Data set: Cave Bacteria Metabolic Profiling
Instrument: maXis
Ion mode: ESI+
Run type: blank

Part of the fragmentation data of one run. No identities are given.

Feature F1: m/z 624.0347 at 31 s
622.0297; I=100
558.0152; I=5
540.0047; I=14
477.9890; I=6
475.9946; I=3
393.9696; I=3

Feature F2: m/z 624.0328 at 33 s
622.0291; I=100
558.0146; I=5
540.0050; I=14
477.9882; I=5
393.9690; I=4

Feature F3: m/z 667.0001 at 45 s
623.0284; I=11
622.2209; I=8
622.0284; I=100
560.1331; I=8
540.0047; I=13
533.0864; I=8
503.2186; I=8
477.9913; I=11
459.1542; I=8
415.9521; I=9
393.9698; I=13
270.0380; I=8
158.9644; I=7
154.1125; I=8

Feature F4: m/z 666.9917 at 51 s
623.0286; I=18
622.0232; I=100
602.0400; I=7
540.0098; I=6
498.7120; I=6
457.9943; I=12
393.9860; I=6
372.9603; I=6
306.9235; I=7
266.0968; I=7
232.8846; I=7
211.1342; I=7
197.0569; I=8
188.9196; I=7

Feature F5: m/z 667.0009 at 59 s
655.2590; I=8
641.0189; I=9
623.0361; I=19
622.0257; I=100
603.0240; I=8
540.9998; I=11
477.9802; I=9
476.3431; I=9
459.9959; I=8
393.9716; I=12
360.3056; I=8
326.1277; I=8
313.2097; I=8
310.0412; I=8

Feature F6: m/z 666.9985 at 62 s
623.0303; I=16
622.0903; I=10
622.0291; I=100
559.0139; I=6
548.2289; I=7
540.0032; I=7
518.0033; I=6
487.5358; I=8
455.9812; I=10
455.2986; I=6
433.9602; I=6
319.0695; I=7
233.1274; I=6
192.9489; I=6

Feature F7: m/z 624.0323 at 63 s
622.0287; I=100
558.0157; I=4
540.0049; I=13
477.9883; I=5

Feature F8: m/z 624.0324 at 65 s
622.0287; I=100
558.0151; I=4
540.0040; I=11
477.9879; I=4

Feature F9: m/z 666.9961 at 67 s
623.0244; I=23
622.1670; I=14
622.0264; I=100
621.7848; I=7
621.3140; I=7
547.0522; I=7
540.0065; I=11
533.4231; I=7
444.4411; I=7
420.2238; I=7
399.0044; I=7
363.0956; I=8
350.0118; I=8
345.8296; I=8

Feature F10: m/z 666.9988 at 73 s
623.0326; I=25
622.0284; I=100
562.2382; I=14
539.9977; I=17
477.9908; I=16
468.0201; I=12
443.0092; I=12
414.8018; I=12
393.9621; I=11
377.8825; I=11
347.0728; I=11
344.0355; I=13
314.9572; I=17
271.7426; I=11

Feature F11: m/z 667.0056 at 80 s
624.0297; I=12
623.0375; I=28
622.0258; I=100
620.9442; I=12
602.0266; I=15
558.0294; I=13
540.0196; I=16
539.9839; I=14
451.1248; I=11
376.0994; I=11
292.1286; I=12
268.9221; I=13
261.0497; I=11
205.8219; I=12

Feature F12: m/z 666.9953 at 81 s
623.0372; I=16
622.1236; I=9
622.0270; I=100
602.0306; I=11
565.0933; I=8
540.0020; I=12
490.7496; I=10
478.0281; I=8
423.2122; I=8
407.0172; I=8
380.2510; I=9
373.1793; I=8
323.0873; I=7
271.0811; I=7
